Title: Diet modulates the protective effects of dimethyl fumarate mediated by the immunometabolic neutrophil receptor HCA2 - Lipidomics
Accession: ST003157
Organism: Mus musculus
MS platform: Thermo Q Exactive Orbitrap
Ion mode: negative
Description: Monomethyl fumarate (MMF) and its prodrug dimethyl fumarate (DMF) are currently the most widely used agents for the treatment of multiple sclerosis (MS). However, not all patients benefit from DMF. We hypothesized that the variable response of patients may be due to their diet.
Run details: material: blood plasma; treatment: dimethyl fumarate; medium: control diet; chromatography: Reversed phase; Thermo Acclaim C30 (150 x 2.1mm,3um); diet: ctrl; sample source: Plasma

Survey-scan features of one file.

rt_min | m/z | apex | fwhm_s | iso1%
14.81 | 1956.3138 | 1.0e5 | 14 | -
14.85 | 1646.1207 | 7.7e5 | 12 | -
14.85 | 742.5392 | 7.5e5 | 12 | 48
14.85 | 874.6657 | 7.4e5 | 17 | 54
14.85 | 1576.6273 | 6.5e5 | 12 | 198
14.85 | 1610.6181 | 5.7e5 | 12 | 229
14.85 | 1679.1121 | 5.5e5 | 12 | 72
14.85 | 1204.2822 | 5.5e5 | 12 | 125
14.85 | 361.1631 | 5.3e5 | 32 | -
14.85 | 960.7046 | 4.8e5 | 12 | -
14.85 | 2052.4518 | 4.7e5 | 12 | -
14.85 | 1272.7742 | 4.4e5 | 12 | 77
14.85 | 1644.6168 | 4.2e5 | 12 | -
14.85 | 2086.9442 | 4.0e5 | 12 | -
14.85 | 1713.1035 | 3.7e5 | 12 | -
14.85 | 293.1755 | 3.5e5 | 28 | -
14.85 | 1238.2745 | 3.5e5 | 15 | 131
14.85 | 2086.4445 | 3.4e5 | 12 | -
14.85 | 920.6753 | 3.1e5 | 17 | 65
14.85 | 2363.5583 | 3.0e5 | 9 | 187
14.85 | 1713.6031 | 2.9e5 | 12 | -
14.85 | 650.6101 | 2.7e5 | 17 | -
14.85 | 2432.5431 | 2.5e5 | 12 | -
14.85 | 1660.3328 | 2.0e5 | 12 | -
14.85 | 2610.9474 | 1.8e5 | 17 | -
14.85 | 1753.3540 | 1.6e5 | 12 | -
14.85 | 1003.6040 | 1.4e5 | 17 | -
14.85 | 2678.9171 | 1.4e5 | 23 | -
14.85 | 1123.6105 | 1.4e5 | 28 | -
14.85 | 1932.2666 | 1.3e5 | 17 | -
14.85 | 941.6380 | 1.2e5 | 14 | -
14.85 | 969.6884 | 1.0e5 | 14 | -
14.89 | 915.6342 | 6.3e5 | 22 | 63
14.89 | 664.5895 | 5.5e5 | 10 | -
14.89 | 1466.9087 | 5.1e5 | 12 | 63
14.89 | 794.6502 | 5.1e5 | 12 | 47
14.89 | 1618.8761 | 4.5e5 | 17 | 73
14.89 | 1051.6089 | 3.3e5 | 22 | 61
14.89 | 618.5828 | 3.1e5 | 12 | -
14.89 | 527.4468 | 2.9e5 | 10 | -
14.89 | 1306.7641 | 2.5e5 | 12 | -
14.89 | 1143.6399 | 2.4e5 | 22 | -
14.89 | 984.6257 | 2.3e5 | 34 | -
14.89 | 1010.6385 | 2.3e5 | 22 | -
14.89 | 798.5648 | 2.3e5 | 15 | -
14.89 | 1055.6213 | 2.2e5 | 17 | -
14.89 | 1307.2702 | 2.0e5 | 12 | -
14.89 | 788.6189 | 1.8e5 | 23 | 62
14.89 | 1340.7635 | 1.7e5 | 12 | -
14.89 | 1864.2858 | 1.4e5 | 17 | -
14.89 | 1934.2738 | 9.9e4 | 17 | -
14.96 | 1119.5925 | 2.3e5 | 28 | 75
14.96 | 1211.6299 | 1.9e5 | 34 | -
14.96 | 1078.6241 | 1.8e5 | 28 | -
14.96 | 1146.6117 | 1.7e5 | 25 | -
14.96 | 1199.6188 | 1.5e5 | 12 | -
15.01 | 902.6110 | 4.5e5 | 15 | 42
15.01 | 592.5678 | 3.7e5 | 12 | -
15.01 | 928.6279 | 2.8e5 | 27 | -
15.01 | 970.5986 | 2.3e5 | 15 | 44
15.01 | 1038.5870 | 1.6e5 | 18 | 44
15.01 | 1648.3013 | 1.4e5 | 16 | -
15.01 | 840.6157 | 1.3e5 | 15 | 74
15.01 | 1267.6076 | 9.9e4 | 20 | -
15.01 | 362.1666 | 8.3e4 | 18 | -
15.01 | 1784.2766 | 7.9e4 | 12 | -
15.05 | 1644.3382 | 6.6e5 | 12 | 101
15.05 | 638.5735 | 6.4e5 | 12 | 41
15.05 | 1712.3239 | 5.2e5 | 15 | 107
15.05 | 1780.3098 | 4.2e5 | 15 | 118
15.05 | 1848.2965 | 3.6e5 | 12 | 105
15.05 | 769.6236 | 3.3e5 | 9 | -
15.05 | 774.6027 | 2.8e5 | 19 | 59
15.05 | 1279.8255 | 2.7e5 | 12 | -
15.05 | 863.6871 | 2.7e5 | 18 | 78
15.05 | 913.6693 | 2.4e5 | 15 | 62
15.05 | 1916.2809 | 2.3e5 | 15 | 117
15.05 | 1985.2749 | 2.3e5 | 15 | -
15.05 | 831.7439 | 1.9e5 | 15 | -
15.05 | 800.6184 | 1.6e5 | 24 | 46
15.05 | 958.5394 | 1.1e5 | 15 | -
15.05 | 2094.2257 | 1.0e5 | 12 | 90
15.05 | 914.6310 | 9.1e4 | 17 | -
15.05 | 1106.5718 | 8.8e4 | 17 | -
15.05 | 961.6186 | 8.2e4 | 15 | -
15.05 | 2189.2342 | 7.5e4 | 18 | -
15.05 | 1231.5568 | 6.1e4 | 15 | -
15.10 | 830.6743 | 7.4e5 | 22 | -
15.10 | 1171.5985 | 6.9e5 | 21 | 65
15.10 | 1618.3215 | 5.4e5 | 12 | 98
15.10 | 876.6816 | 4.7e5 | 15 | 54
15.10 | 822.5651 | 4.4e5 | 12 | 48
15.10 | 1686.3095 | 4.3e5 | 12 | 105
15.10 | 1754.2943 | 4.1e5 | 12 | 97
15.10 | 1822.2809 | 3.4e5 | 12 | 92
15.10 | 821.6325 | 3.3e5 | 15 | 58
15.10 | 889.6206 | 3.0e5 | 20 | -
15.10 | 1567.2516 | 2.7e5 | 12 | 113
15.10 | 1025.5956 | 2.3e5 | 17 | 48
15.10 | 957.6078 | 2.2e5 | 17 | 60
15.10 | 1890.2678 | 2.1e5 | 15 | 103
15.10 | 864.6139 | 2.1e5 | 15 | -
15.10 | 1959.2628 | 2.1e5 | 15 | -
15.10 | 1049.6425 | 2.0e5 | 15 | 46
15.10 | 1093.5812 | 1.9e5 | 18 | 46
15.10 | 981.6545 | 1.8e5 | 15 | -
15.10 | 890.5532 | 1.7e5 | 12 | -
15.10 | 1117.6287 | 1.6e5 | 17 | 56
15.10 | 1185.6150 | 1.4e5 | 17 | 74
15.10 | 1161.5700 | 1.4e5 | 18 | -
15.10 | 2026.2376 | 1.3e5 | 15 | 115
15.10 | 662.6095 | 1.2e5 | 16 | -
15.10 | 2052.2545 | 1.2e5 | 15 | 132
15.10 | 680.6207 | 1.1e5 | 15 | -
15.10 | 1229.5545 | 1.1e5 | 20 | -
15.10 | 1029.6056 | 9.4e4 | 15 | -
15.10 | 875.6857 | 9.2e4 | 12 | -
15.10 | 997.6182 | 8.1e4 | 22 | -
15.10 | 976.5859 | 6.9e4 | 16 | -
15.10 | 1390.5799 | 5.9e4 | 16 | -
15.16 | 916.5679 | 7.0e5 | 15 | 49
15.16 | 984.5552 | 5.1e5 | 15 | 50
15.16 | 1239.5850 | 5.1e5 | 18 | 49
15.16 | 1307.5723 | 3.7e5 | 18 | 54
15.16 | 1052.5429 | 3.3e5 | 14 | 57
15.16 | 883.6926 | 2.6e5 | 18 | 57
15.16 | 1375.5602 | 2.5e5 | 18 | 55
15.16 | 1120.5299 | 2.2e5 | 14 | -
15.16 | 1188.5170 | 1.6e5 | 9 | 34
15.16 | 1253.6041 | 1.2e5 | 16 | -
15.16 | 1511.5360 | 1.2e5 | 22 | -
15.16 | 1321.5885 | 1.1e5 | 20 | 63
15.16 | 1188.5870 | 1.1e5 | 23 | -
15.16 | 942.5842 | 9.6e4 | 17 | -
15.16 | 1457.5672 | 8.9e4 | 17 | -
15.16 | 1097.5924 | 8.7e4 | 12 | -
15.16 | 826.5623 | 8.6e4 | 23 | -
15.16 | 1256.5031 | 7.6e4 | 11 | -
15.16 | 1904.2722 | 7.6e4 | 12 | -
15.22 | 898.7012 | 7.5e5 | 8 | 48
15.22 | 990.6500 | 7.0e5 | 9 | 48
15.22 | 680.5769 | 4.0e5 | 13 | 58
15.22 | 707.5963 | 3.6e5 | 9 | 46
15.22 | 936.6741 | 3.4e5 | 14 | 50
15.22 | 912.6331 | 3.1e5 | 20 | 48
15.22 | 868.6902 | 2.8e5 | 9 | 67
15.22 | 1058.6373 | 2.2e5 | 9 | 61
15.22 | 784.6217 | 1.7e5 | 17 | 43
15.22 | 980.6212 | 1.7e5 | 19 | 20
15.22 | 936.6138 | 1.7e5 | 9 | 73
15.22 | 874.5951 | 1.7e5 | 14 | 47
15.22 | 1710.3243 | 1.7e5 | 8 | -
15.22 | 1104.8590 | 1.6e5 | 8 | -
15.22 | 896.6785 | 1.5e5 | 17 | 66
15.22 | 1443.5480 | 1.5e5 | 19 | 78
15.22 | 972.5699 | 1.2e5 | 11 | -
15.22 | 804.5783 | 1.2e5 | 13 | -
15.22 | 1004.6637 | 1.1e5 | 11 | -
15.22 | 1048.6087 | 9.6e4 | 19 | -
15.22 | 1256.5745 | 9.4e4 | 22 | -
15.22 | 816.5916 | 9.3e4 | 9 | -
15.22 | 1297.5451 | 9.1e4 | 19 | -
15.22 | 855.5964 | 7.2e4 | 39 | -
15.22 | 1116.5954 | 6.9e4 | 17 | -
15.22 | 1163.5710 | 6.8e4 | 17 | -
15.26 | 1239.8327 | 2.4e5 | 10 | 64
15.26 | 772.5882 | 2.2e5 | 18 | 48
15.26 | 691.5692 | 1.4e5 | 7 | 54
15.26 | 1193.8278 | 1.4e5 | 10 | 60
15.26 | 1389.5765 | 7.3e4 | 19 | -
15.26 | 1324.5618 | 7.2e4 | 42 | -
15.26 | 682.6356 | 6.2e4 | 7 | -
15.26 | 735.5037 | 5.6e4 | 64 | -
15.26 | 1579.5253 | 5.3e4 | 27 | -
15.29 | 888.6163 | 1.4e5 | 14 | -
15.29 | 750.5832 | 8.0e4 | 7 | -
15.31 | 776.5628 | 2.2e5 | 11 | 58
15.31 | 994.7308 | 1.7e5 | 11 | 80
15.31 | 498.7853 | 7.4e4 | 18 | -
15.31 | 746.5733 | 6.6e4 | 9 | -
15.31 | 802.4864 | 4.8e4 | 62 | -
15.31 | 892.4579 | 4.3e4 | 68 | -
15.34 | 1063.7220 | 4.0e4 | 7 | -
15.38 | 1496.9234 | 3.7e5 | 13 | 86
15.38 | 734.4996 | 1.0e5 | 84 | -
15.40 | 892.5694 | 5.3e5 | 14 | 45
15.40 | 960.5571 | 4.1e5 | 14 | 52
15.40 | 964.6342 | 3.9e5 | 13 | 59
15.40 | 618.5849 | 3.1e5 | 13 | 42
15.40 | 1028.5450 | 2.9e5 | 14 | 53
15.40 | 804.5957 | 2.3e5 | 13 | 46
15.40 | 1096.5321 | 2.0e5 | 14 | 61
15.40 | 842.6753 | 1.9e5 | 13 | -
15.40 | 1484.9210 | 1.7e5 | 14 | 78
15.40 | 1164.5190 | 1.5e5 | 14 | 71
15.40 | 654.5624 | 1.2e5 | 10 | -
15.40 | 1032.6218 | 1.2e5 | 13 | 61
15.40 | 946.5561 | 1.1e5 | 10 | -
15.40 | 1232.5053 | 1.1e5 | 14 | 71
15.40 | 942.6398 | 1.1e5 | 10 | -
